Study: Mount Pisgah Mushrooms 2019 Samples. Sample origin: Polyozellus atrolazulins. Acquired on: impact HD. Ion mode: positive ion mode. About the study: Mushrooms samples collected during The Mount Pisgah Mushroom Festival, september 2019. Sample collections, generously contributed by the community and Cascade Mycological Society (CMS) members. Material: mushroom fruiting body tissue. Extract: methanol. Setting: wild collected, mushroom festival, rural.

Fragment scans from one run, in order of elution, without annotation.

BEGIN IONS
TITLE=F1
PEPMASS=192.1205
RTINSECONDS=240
91.0273 64
92.0314 3
100.0499 3
109.0397 14
118.0421 2
119.0262 100
120.0276 6
192.1215 15
END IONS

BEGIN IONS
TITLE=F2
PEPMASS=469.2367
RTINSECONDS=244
156.9906 33
181.0658 7
317.1994 7
319.2133 6
335.2095 100
336.2145 21
351.1747 6
353.2200 6
369.1853 8
469.2360 89
END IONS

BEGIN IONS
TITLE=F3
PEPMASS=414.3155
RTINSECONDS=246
117.0462 15
131.0632 36
145.0802 28
187.1299 16
196.1887 83
201.1459 19
242.1967 100
243.2001 19
339.0042 96
340.0079 19
END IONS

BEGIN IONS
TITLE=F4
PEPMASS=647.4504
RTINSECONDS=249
317.1985 13
318.2026 3
333.1947 7
335.2099 100
336.2133 22
337.2213 6
351.1750 3
645.3495 4
END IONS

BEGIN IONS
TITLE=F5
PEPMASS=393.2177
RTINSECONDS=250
333.1930 11
334.1975 1
335.2070 1
351.1760 2
391.2012 2
393.2173 100
END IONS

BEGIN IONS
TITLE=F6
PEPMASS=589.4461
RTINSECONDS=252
262.1651 33
277.2040 29
305.0338 100
306.0356 23
323.0422 15
353.2211 80
369.1861 39
426.0683 45
485.0849 85
486.0853 25
END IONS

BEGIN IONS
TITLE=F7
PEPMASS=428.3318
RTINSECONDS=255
86.0697 4
200.1480 6
210.2052 55
211.2088 9
256.2136 100
257.2170 14
326.0495 6
336.2155 4
425.2465 3
426.2454 4
END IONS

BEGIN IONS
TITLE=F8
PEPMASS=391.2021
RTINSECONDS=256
137.0752 2
147.0950 2
209.0365 2
269.0737 2
277.2046 2
331.1776 21
332.1794 4
333.1946 5
389.2186 2
391.2018 100
END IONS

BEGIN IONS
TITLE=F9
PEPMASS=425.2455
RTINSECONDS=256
121.0781 11
210.2066 40
256.2143 52
272.1723 13
277.2042 15
335.0956 16
335.1359 10
335.2082 100
336.2081 17
425.2436 98
END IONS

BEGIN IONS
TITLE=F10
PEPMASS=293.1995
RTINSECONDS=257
91.0278 13
93.0434 11
95.0230 12
95.0593 10
105.0447 11
131.0632 10
151.0908 100
159.0964 10
161.0760 21
177.1086 29
END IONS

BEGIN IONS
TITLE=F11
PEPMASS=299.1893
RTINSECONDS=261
121.0776 4
130.0549 4
131.0631 7
145.0797 100
146.0832 10
147.0949 6
169.0822 7
197.1153 7
284.1649 8
299.1892 43
END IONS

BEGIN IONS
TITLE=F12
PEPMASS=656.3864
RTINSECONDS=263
159.0087 100
163.0401 11
177.0206 17
247.2276 21
265.2398 51
266.2421 10
283.2513 60
284.2544 12
355.2372 12
361.0663 36
END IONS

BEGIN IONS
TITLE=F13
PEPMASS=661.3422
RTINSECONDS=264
331.1783 17
333.1919 18
335.2091 100
336.2129 23
349.2260 58
350.2295 15
351.2043 64
355.2382 15
361.0655 47
661.3398 63
END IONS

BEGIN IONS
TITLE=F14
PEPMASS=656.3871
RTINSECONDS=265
159.0090 46
329.1261 100
330.1308 20
331.1768 45
335.2103 30
349.2248 94
350.2317 21
351.2047 75
398.2343 76
399.2387 19
END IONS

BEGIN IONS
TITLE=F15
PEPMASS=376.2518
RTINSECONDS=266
208.1271 5
209.1121 19
218.1124 9
275.1638 15
292.1900 31
293.1765 18
302.1751 35
303.1790 5
358.2383 4
376.2518 100
END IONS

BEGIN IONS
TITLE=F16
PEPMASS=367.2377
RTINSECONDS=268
79.0251 9
93.0432 8
109.0762 11
121.0767 9
145.0795 7
149.0744 12
275.1864 12
277.2061 9
333.1628 9
367.2387 100
END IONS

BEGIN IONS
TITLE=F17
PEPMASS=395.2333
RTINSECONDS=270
223.0486 8
241.0609 9
259.0713 12
333.1644 19
334.1624 8
335.2097 17
351.1737 24
369.1838 8
376.2520 8
395.2331 100
END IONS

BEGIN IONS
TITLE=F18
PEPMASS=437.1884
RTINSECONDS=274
124.0159 15
128.0473 6
309.0300 11
337.0247 79
338.0287 18
351.1756 6
379.0368 9
417.2661 7
435.2829 6
437.1873 100
END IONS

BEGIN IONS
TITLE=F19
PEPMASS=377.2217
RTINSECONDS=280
95.0605 4
133.0809 4
135.0941 5
147.0954 5
277.2024 5
299.1839 15
317.1970 100
318.2034 19
319.2140 13
377.2198 10
END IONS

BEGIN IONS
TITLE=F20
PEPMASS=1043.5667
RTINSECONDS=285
154.9911 8
263.2232 11
337.2644 100
338.2686 26
417.2346 12
504.2706 13
505.2688 8
522.2788 34
523.2826 9
566.2491 9
END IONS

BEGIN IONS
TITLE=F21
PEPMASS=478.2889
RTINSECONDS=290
81.0426 5
95.0590 9
109.0763 5
123.0928 4
154.9892 4
263.2232 4
306.2682 23
307.2719 4
337.2645 100
338.2674 22
END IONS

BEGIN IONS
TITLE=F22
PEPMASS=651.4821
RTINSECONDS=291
317.2000 14
335.2106 54
336.2137 15
337.2259 100
338.2284 24
339.2318 5
351.2049 8
352.2121 6
357.1939 4
359.2106 5
END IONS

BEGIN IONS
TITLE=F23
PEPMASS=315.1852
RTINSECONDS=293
145.0434 9
147.0593 9
157.0443 7
171.0612 15
187.0938 100
188.0970 14
199.0948 16
213.1116 16
227.1277 7
315.1852 10
END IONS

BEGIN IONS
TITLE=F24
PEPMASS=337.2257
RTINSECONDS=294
95.0601 27
121.0777 26
123.0941 19
133.0784 18
153.0675 22
205.1035 19
309.0286 30
335.1771 20
335.2090 100
337.2253 57
END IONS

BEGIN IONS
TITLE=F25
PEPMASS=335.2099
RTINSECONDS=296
95.0595 2
123.0933 1
149.0743 1
153.0679 26
154.0715 2
205.1035 13
206.1073 1
317.1689 9
333.1953 2
335.2096 100
END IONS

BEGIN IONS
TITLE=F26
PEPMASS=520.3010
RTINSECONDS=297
86.0328 100
135.0939 7
154.9899 10
183.0981 5
184.0548 28
253.1824 10
337.2649 22
338.2678 7
339.2793 48
352.2740 7
END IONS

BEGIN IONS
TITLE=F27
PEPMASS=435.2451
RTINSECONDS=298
81.0423 8
95.0594 15
98.9585 19
109.0768 11
154.9899 13
173.0017 8
245.2119 6
263.2238 13
337.2643 100
338.2674 23
END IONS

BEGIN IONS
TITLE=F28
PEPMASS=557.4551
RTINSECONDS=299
95.0586 8
105.0445 7
119.0615 7
161.1125 8
175.1297 11
279.2197 7
317.2360 8
331.2529 7
539.4435 7
557.4543 100
END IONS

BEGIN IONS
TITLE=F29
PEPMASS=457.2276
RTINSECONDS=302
95.0592 8
120.9423 15
176.9732 5
194.9855 35
337.2640 59
338.2668 16
359.2475 6
377.2577 16
439.2169 17
457.2283 100
END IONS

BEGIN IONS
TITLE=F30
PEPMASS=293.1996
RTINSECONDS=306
79.0261 17
91.0280 15
93.0437 21
105.0448 19
107.0242 100
119.0621 18
131.0630 19
133.0785 13
145.0792 18
163.0919 32
END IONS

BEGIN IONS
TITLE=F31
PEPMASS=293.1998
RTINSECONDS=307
79.0265 16
91.0276 14
93.0436 15
105.0452 17
107.0244 100
119.0618 13
131.0632 14
133.0786 13
145.0798 17
163.0918 32
END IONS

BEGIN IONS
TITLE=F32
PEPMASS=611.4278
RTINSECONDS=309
295.2167 2
315.1867 6
317.1979 100
318.2011 16
319.2099 10
END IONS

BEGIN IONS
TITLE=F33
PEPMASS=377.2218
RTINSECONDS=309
95.0588 5
118.0589 6
145.0793 5
317.1962 13
318.2012 6
335.1805 8
351.1805 7
369.2017 7
375.2059 5
377.2223 100
END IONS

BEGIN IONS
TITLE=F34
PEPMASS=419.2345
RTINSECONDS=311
141.0680 6
146.9605 55
154.9902 7
203.0267 14
221.0394 45
299.1861 7
321.1324 100
322.1371 11
337.1981 5
359.2085 6
END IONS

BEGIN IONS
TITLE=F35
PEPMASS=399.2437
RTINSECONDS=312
83.0578 7
98.9582 48
101.0701 20
124.9765 18
142.9886 33
199.0554 100
200.0590 7
225.0753 2
243.0842 5
299.1488 21
END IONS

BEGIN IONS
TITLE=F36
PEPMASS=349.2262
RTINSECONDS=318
69.0409 3
107.0596 3
141.0693 3
147.0972 3
159.0952 3
187.1347 3
195.0816 5
253.1791 4
277.2039 5
349.2259 100
END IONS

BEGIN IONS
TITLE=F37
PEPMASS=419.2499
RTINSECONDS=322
95.0588 14
98.9581 30
107.0628 9
109.0757 8
121.0779 8
135.0954 13
154.9898 100
335.1796 6
353.1947 23
371.2031 6
END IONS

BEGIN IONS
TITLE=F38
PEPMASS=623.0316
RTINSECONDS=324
393.9664 13
413.9706 9
415.9657 11
455.9802 16
475.9893 17
477.9854 31
540.0034 83
541.0071 9
558.0164 23
623.0314 100
END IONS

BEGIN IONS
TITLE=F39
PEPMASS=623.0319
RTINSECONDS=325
233.2118 20
279.2191 15
393.9642 13
455.9821 10
475.9894 13
477.9848 33
540.0037 73
541.0026 9
558.0161 22
623.0317 100
END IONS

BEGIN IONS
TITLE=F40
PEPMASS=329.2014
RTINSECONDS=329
157.0443 5
171.0611 20
187.0935 100
188.0972 12
199.0952 11
209.1165 4
213.1112 24
214.1138 3
227.1276 13
269.1770 7
END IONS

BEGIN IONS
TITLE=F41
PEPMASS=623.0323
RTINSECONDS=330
393.9648 16
413.9754 12
415.9671 13
455.9826 14
475.9893 12
477.9847 23
540.0047 71
541.0052 9
558.0156 23
623.0324 100
END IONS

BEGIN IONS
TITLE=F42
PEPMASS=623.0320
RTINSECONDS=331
331.9440 8
393.9651 15
413.9718 10
415.9665 11
455.9810 11
475.9889 16
477.9854 24
540.0056 71
558.0165 25
623.0312 100
END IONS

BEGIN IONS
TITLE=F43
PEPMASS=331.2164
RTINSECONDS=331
109.0766 16
149.0748 34
175.0925 31
187.0933 12
189.1077 13
201.1099 10
253.1840 11
271.1932 100
272.1979 18
331.2167 49
END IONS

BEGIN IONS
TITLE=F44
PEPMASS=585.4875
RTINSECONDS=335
95.0585 13
109.0759 9
119.0621 8
121.0770 12
161.1102 9
175.1303 15
331.2529 8
415.3517 9
553.4584 14
585.4872 100
END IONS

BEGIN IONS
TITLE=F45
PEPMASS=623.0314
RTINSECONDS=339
393.9617 19
413.9668 11
415.9677 11
455.9825 15
475.9907 16
477.9852 28
540.0031 81
541.0070 10
558.0138 26
623.0314 100
END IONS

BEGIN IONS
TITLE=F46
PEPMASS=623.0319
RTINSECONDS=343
393.9640 17
413.9686 12
415.9659 12
455.9825 20
475.9899 19
477.9851 32
540.0037 92
541.0078 14
558.0156 30
623.0317 100
END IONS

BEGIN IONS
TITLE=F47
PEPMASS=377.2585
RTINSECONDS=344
130.9790 7
249.1478 2
319.1865 5
320.1827 3
337.1957 12
338.1999 5
339.2025 2
355.2061 2
375.2984 4
377.2582 100
END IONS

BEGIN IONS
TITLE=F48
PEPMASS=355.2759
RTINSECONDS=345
81.0423 30
95.0594 37
109.0768 14
133.0772 14
135.0955 15
147.0956 17
161.1103 15
310.3367 52
322.3353 16
340.3475 100
END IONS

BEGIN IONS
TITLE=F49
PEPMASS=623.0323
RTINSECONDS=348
393.9631 18
413.9693 9
415.9668 11
455.9811 14
475.9884 15
477.9872 30
540.0023 82
541.0068 10
558.0139 28
623.0317 100
END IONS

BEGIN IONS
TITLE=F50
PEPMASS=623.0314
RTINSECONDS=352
331.9439 9
393.9622 15
413.9688 10
455.9839 12
475.9879 13
477.9861 27
540.0038 72
541.0054 9
558.0152 23
623.0313 100
END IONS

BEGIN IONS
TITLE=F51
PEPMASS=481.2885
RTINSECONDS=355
355.2155 43
356.2194 9
357.2219 1
373.2286 1
481.2889 100
END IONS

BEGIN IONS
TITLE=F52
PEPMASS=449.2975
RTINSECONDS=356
67.0224 4
135.0943 8
154.9895 4
201.1090 4
253.1841 5
301.2060 8
337.2596 6
447.2894 12
447.3412 5
449.2964 100
END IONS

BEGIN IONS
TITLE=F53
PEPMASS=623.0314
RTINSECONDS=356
331.9442 7
393.9650 17
413.9683 11
415.9667 11
455.9818 15
475.9896 18
477.9841 32
540.0042 76
558.0157 30
623.0316 100
END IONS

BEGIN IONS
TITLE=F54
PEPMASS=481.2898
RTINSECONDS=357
187.0970 1
315.1892 2
355.2153 48
356.2191 7
438.3333 2
478.3636 1
479.2761 2
479.3082 3
479.3479 2
481.2883 100
END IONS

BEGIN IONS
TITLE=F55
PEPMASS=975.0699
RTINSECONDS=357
310.2021 33
351.2188 50
464.3076 58
563.3784 65
632.3056 46
634.4184 100
705.4536 68
706.4608 38
776.4971 88
875.5618 33
END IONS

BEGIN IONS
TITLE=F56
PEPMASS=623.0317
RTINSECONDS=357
331.9468 9
393.9652 14
415.9659 14
455.9846 12
475.9906 17
477.9848 26
540.0041 78
541.0066 9
558.0146 28
623.0310 100
END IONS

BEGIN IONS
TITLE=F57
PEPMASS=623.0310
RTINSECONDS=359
393.9629 17
413.9700 12
415.9637 8
455.9815 12
475.9885 13
477.9860 24
540.0044 75
541.0023 9
558.0167 24
623.0319 100
END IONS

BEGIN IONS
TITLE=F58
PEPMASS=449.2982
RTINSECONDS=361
107.0616 13
113.0374 8
150.0467 10
179.0900 8
324.2334 25
325.2349 9
342.2498 12
447.2916 16
447.3373 21
449.2960 100
END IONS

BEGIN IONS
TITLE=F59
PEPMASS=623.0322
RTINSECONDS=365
393.9613 16
413.9707 8
415.9660 10
455.9823 17
475.9892 19
477.9847 30
540.0032 75
541.0067 12
558.0142 31
623.0314 100
END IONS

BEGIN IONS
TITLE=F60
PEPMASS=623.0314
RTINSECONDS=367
331.9456 7
393.9642 15
413.9725 11
415.9674 8
455.9841 14
475.9888 14
477.9863 26
540.0028 71
558.0125 22
623.0307 100
END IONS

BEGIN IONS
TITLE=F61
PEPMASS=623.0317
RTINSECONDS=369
393.9655 14
413.9703 9
415.9667 8
455.9834 12
475.9883 15
477.9847 32
540.0027 75
541.0049 7
558.0167 23
623.0318 100
END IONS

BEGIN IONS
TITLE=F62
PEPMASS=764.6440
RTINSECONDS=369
184.0544 25
236.1351 10
491.3686 7
498.3773 13
499.3757 7
502.4078 27
503.4087 8
576.5062 6
761.6116 11
764.6434 100
END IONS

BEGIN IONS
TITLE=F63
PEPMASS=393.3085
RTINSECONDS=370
209.1149 69
221.1169 50
223.1324 62
227.1285 100
239.1264 41
241.1435 63
249.1495 73
267.1626 90
305.2153 39
375.2996 41
END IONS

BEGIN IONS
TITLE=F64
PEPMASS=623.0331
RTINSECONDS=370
393.9647 11
413.9733 9
415.9685 11
455.9812 12
475.9897 19
477.9858 24
540.0037 72
541.0040 7
558.0140 20
623.0310 100
END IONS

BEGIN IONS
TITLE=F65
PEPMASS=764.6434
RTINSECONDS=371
184.0549 27
236.1350 11
491.3725 7
498.3730 18
502.4081 30
503.4093 9
576.5043 10
761.6162 12
762.6202 8
764.6434 100
END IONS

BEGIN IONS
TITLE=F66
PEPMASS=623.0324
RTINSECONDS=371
351.9500 9
393.9619 14
413.9730 8
415.9639 11
455.9809 12
475.9888 15
477.9855 33
540.0033 72
558.0140 26
623.0306 100
END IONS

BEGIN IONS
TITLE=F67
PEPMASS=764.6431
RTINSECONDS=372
184.0552 30
236.1351 10
491.3699 7
498.3758 16
502.4062 30
503.4094 8
576.5051 8
761.6082 13
762.6186 11
764.6412 100
END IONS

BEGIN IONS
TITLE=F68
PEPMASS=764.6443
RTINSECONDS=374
184.0555 30
236.1342 10
484.3970 6
498.3774 16
499.3777 8
502.4061 25
503.4071 10
761.6086 12
762.6217 7
764.6431 100
END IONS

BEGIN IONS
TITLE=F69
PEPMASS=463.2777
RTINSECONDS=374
131.0229 1
355.2162 37
356.2181 9
373.2249 2
461.0439 1
463.2772 100
END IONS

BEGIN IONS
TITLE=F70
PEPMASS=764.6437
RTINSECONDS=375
184.0556 26
236.1342 10
498.3746 12
499.3772 12
502.4058 30
503.4126 11
576.5029 9
761.6125 16
762.6193 10
764.6423 100
END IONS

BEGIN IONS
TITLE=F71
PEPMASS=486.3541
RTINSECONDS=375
145.0806 17
149.1119 50
163.1300 15
191.0874 15
199.1299 12
219.1965 11
227.1244 17
245.1394 15
315.2211 100
316.2221 26
END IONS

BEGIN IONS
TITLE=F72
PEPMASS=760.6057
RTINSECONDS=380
184.0548 100
236.1358 7
480.3632 5
498.3745 22
499.3765 5
502.4076 12
575.5028 20
576.5049 8
758.5919 6
760.6112 40
END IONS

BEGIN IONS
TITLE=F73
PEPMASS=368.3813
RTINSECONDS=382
95.0624 5
311.1733 3
338.3680 36
339.3736 14
350.3712 8
351.3748 3
368.3798 100
END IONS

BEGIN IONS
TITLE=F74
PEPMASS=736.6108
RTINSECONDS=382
236.1359 18
381.2883 10
456.3663 6
474.3771 46
475.3799 15
498.3747 10
597.4839 13
599.5073 7
734.5963 36
736.6091 100
END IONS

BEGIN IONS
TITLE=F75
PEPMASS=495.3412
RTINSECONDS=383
150.0450 8
159.0971 9
161.1126 15
215.1645 8
253.1820 7
271.1940 7
337.2792 7
435.3174 83
436.3208 28
495.3403 100
END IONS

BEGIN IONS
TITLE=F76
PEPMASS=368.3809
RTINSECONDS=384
81.0412 5
135.0938 8
338.3683 54
350.3712 9
351.3665 10
368.3811 100
END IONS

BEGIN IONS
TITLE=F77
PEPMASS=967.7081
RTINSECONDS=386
378.3072 3
386.3918 3
435.3151 11
436.3174 5
493.3388 2
495.3425 100
496.3449 27
497.3452 7
575.5026 3
967.7187 3
END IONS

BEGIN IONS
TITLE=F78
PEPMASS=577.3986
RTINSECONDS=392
418.3035 10
419.3102 5
436.3157 100
437.3207 41
464.3140 34
465.3125 13
531.3944 6
575.4167 6
575.5031 9
577.3989 87
END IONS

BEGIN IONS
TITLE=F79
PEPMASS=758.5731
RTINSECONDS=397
184.0546 100
185.0582 5
498.3751 3
502.4096 2
575.5016 9
576.5069 3
599.5015 7
600.5029 2
671.5308 2
758.5840 10
END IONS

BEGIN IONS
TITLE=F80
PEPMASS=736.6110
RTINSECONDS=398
184.0554 17
236.1362 14
474.3743 40
475.3787 14
498.3759 16
499.3810 7
599.5031 8
733.5825 12
734.5888 9
736.6129 100
END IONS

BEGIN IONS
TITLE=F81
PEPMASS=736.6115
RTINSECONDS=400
184.0547 14
236.1329 12
461.1980 5
474.3747 43
475.3769 15
498.3773 12
599.5010 7
733.5855 5
734.5914 11
736.6110 100
END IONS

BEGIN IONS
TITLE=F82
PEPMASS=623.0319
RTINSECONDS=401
331.9404 10
393.9652 15
413.9685 10
455.9834 17
475.9882 15
477.9846 28
540.0040 75
541.0087 9
558.0174 20
623.0312 100
END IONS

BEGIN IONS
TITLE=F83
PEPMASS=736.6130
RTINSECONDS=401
184.0549 7
236.1369 12
456.3625 4
474.3757 33
475.3783 11
498.3763 14
599.5062 5
733.5820 6
734.5920 8
736.6114 100
END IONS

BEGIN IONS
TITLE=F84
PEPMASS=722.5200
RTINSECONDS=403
120.9425 7
460.3577 3
599.5026 14
600.5061 5
621.4865 20
622.4898 11
623.4917 4
719.4649 8
720.4685 5
722.5197 100
END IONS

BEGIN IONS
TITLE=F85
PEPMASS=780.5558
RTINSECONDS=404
146.9601 20
184.0553 100
185.0594 3
575.5021 6
597.4874 13
598.4886 7
599.5000 6
721.4835 13
722.4844 6
780.5579 17
END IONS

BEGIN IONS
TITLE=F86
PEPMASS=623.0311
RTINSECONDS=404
331.9459 9
393.9612 14
413.9693 10
415.9661 10
455.9835 14
475.9892 14
477.9843 31
540.0035 74
558.0145 24
623.0314 100
END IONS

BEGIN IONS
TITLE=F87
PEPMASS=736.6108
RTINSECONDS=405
120.9425 7
184.0563 10
236.1343 10
474.3752 46
475.3797 10
498.3770 11
499.3788 6
733.5826 8
734.5912 8
736.6110 100
END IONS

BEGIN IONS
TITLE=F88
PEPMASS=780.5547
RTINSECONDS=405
146.9605 18
184.0551 100
185.0585 4
575.5033 5
597.4877 13
598.4898 6
599.4992 4
721.4798 11
722.4858 5
780.5537 15
END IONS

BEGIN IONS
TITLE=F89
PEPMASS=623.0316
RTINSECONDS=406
331.9440 6
393.9633 11
413.9742 8
415.9681 8
455.9836 7
475.9891 15
477.9847 22
540.0029 73
558.0157 24
623.0312 100
END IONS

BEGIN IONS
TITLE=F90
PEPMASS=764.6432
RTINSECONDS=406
184.0549 53
185.0582 12
186.0588 9
236.1339 10
498.3746 21
502.4074 34
503.4135 7
576.5046 12
762.6232 17
764.6434 100
END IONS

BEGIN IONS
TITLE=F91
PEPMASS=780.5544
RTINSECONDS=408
86.0692 2
146.9606 10
184.0550 100
185.0590 4
575.5023 3
597.4853 10
598.4863 4
721.4823 8
722.4841 3
780.5536 13
END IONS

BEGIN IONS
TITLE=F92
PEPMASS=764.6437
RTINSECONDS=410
184.0550 57
185.0587 13
186.0586 9
236.1365 14
498.3736 14
502.4079 28
503.4108 9
576.5039 12
762.6286 21
764.6417 100
END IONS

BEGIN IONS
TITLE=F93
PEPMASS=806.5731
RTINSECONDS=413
146.9606 100
184.0554 22
601.5180 26
623.5015 60
624.5065 26
625.5208 23
736.5360 97
737.5372 55
747.4961 58
806.5696 71
END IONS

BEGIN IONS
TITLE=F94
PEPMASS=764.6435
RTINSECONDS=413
184.0548 42
185.0588 10
236.1336 9
498.3803 13
502.4081 30
503.4102 8
576.5065 34
577.5126 8
762.6252 21
764.6390 100
END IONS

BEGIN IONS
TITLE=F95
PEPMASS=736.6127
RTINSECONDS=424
236.1340 15
474.3750 38
475.3782 11
498.3758 12
576.5036 8
597.4907 7
635.4659 14
636.4645 8
733.5836 9
736.6118 100
END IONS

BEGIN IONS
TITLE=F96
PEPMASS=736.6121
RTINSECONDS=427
163.9887 6
236.1342 14
474.3759 37
475.3795 14
498.3801 12
576.5068 10
635.4664 8
733.5788 14
734.5957 6
736.6110 100
END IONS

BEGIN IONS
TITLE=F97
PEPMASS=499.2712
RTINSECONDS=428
147.0915 3
223.0769 4
251.1110 3
337.0302 8
338.0286 4
353.0236 3
379.0395 6
497.1954 4
497.2703 5
499.2701 100
END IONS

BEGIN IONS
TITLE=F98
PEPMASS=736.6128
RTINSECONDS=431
236.1353 12
456.3615 7
474.3738 32
475.3765 13
498.3763 19
575.5014 9
576.5032 10
733.5785 11
734.5900 9
736.6116 100
END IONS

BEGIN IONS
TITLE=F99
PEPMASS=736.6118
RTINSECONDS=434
236.1327 13
456.3598 9
474.3765 35
475.3769 13
480.3601 5
498.3759 12
575.4964 6
576.5070 8
733.5798 12
736.6092 100
END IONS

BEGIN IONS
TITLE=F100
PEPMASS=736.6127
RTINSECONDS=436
236.1338 13
456.3632 7
474.3753 34
475.3789 15
480.3691 5
498.3748 12
576.5086 6
733.5798 13
734.5854 6
736.6102 100
END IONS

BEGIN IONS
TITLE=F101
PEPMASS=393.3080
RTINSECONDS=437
173.0756 6
199.0946 4
215.1259 5
224.1419 9
253.1456 16
254.1485 5
267.1605 12
268.1694 100
269.1747 21
393.3079 50
END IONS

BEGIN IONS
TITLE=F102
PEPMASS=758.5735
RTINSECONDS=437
184.0551 100
185.0579 6
498.3788 3
575.5015 11
576.5069 4
601.5182 4
758.5775 10
END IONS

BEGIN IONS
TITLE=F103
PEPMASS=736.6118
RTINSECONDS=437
236.1350 12
474.3746 35
475.3807 13
498.3782 11
499.3773 7
575.5041 5
576.5010 8
733.5815 10
734.5845 6
736.6119 100
END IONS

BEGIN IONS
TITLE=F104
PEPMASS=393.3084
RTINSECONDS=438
171.0975 5
183.0986 4
197.1159 5
215.1260 5
241.1435 6
253.1451 18
267.1599 9
268.1694 100
269.1730 23
393.3080 56
END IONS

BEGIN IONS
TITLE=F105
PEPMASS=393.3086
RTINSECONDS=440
183.0977 5
197.1138 5
209.1161 7
214.1185 5
224.1416 5
253.1454 19
267.1607 7
268.1694 100
269.1702 19
393.3091 36
END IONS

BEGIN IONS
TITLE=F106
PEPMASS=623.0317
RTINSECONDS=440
331.9433 9
393.9629 15
413.9731 11
415.9665 10
455.9843 9
475.9880 13
477.9835 33
540.0057 78
558.0153 33
623.0301 100
END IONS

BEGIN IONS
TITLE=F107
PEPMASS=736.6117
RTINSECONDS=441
236.1343 14
456.3651 9
474.3772 30
475.3789 16
498.3716 12
576.5030 15
637.4832 10
733.4521 7
733.5862 6
736.6099 100
END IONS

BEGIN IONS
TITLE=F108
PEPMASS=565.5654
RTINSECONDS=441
281.2832 12
282.2677 100
283.2716 15
299.2933 22
309.3187 17
310.2999 82
311.3026 16
327.3271 20
328.3300 6
565.5682 6
END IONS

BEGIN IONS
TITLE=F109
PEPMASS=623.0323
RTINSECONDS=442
331.9453 10
393.9664 9
413.9724 8
415.9679 17
455.9856 10
475.9910 12
477.9874 26
540.0035 71
558.0142 20
623.0306 100
END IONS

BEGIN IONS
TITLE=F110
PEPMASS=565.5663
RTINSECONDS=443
281.2842 16
282.2678 100
283.2704 16
299.2932 18
309.3162 18
310.3011 80
311.3039 19
327.3257 12
328.3290 6
565.5614 8
END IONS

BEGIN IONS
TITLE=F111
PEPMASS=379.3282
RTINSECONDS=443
81.0418 21
143.0628 22
157.0800 52
183.0977 32
197.1143 39
211.1321 27
213.1460 18
225.1484 35
252.1726 18
379.3281 100
END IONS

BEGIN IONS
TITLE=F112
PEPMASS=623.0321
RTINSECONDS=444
331.9463 15
393.9601 15
413.9683 13
415.9656 11
455.9806 13
475.9919 15
477.9861 28
540.0018 72
558.0155 26
623.0308 100
END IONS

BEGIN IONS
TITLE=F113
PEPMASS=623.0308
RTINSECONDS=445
393.9637 13
413.9699 10
415.9700 8
455.9828 13
475.9887 12
477.9836 24
540.0035 80
541.0122 10
558.0168 17
623.0312 100
END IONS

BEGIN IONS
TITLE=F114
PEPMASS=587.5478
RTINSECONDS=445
95.0578 2
153.0376 2
207.1049 2
237.1075 2
585.4777 4
587.5472 100
END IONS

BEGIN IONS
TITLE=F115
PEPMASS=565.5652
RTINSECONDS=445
123.0561 5
281.2838 23
282.2668 80
283.2703 21
299.2949 21
309.3147 16
310.3009 100
311.3064 15
327.3276 30
565.5663 9
END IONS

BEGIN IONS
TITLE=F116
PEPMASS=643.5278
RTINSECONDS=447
641.5103 5
643.5270 100
END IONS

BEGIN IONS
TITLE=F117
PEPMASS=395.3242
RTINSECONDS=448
157.0812 8
171.0971 13
197.1150 11
214.1196 12
215.1238 8
228.1343 6
241.1414 9
242.1503 6
268.1665 9
395.3241 100
END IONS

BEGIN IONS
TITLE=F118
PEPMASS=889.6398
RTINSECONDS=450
299.1870 7
591.4368 8
592.4429 5
613.4222 17
614.4257 10
621.4880 4
721.4886 5
722.6229 5
744.4638 5
889.6365 100
END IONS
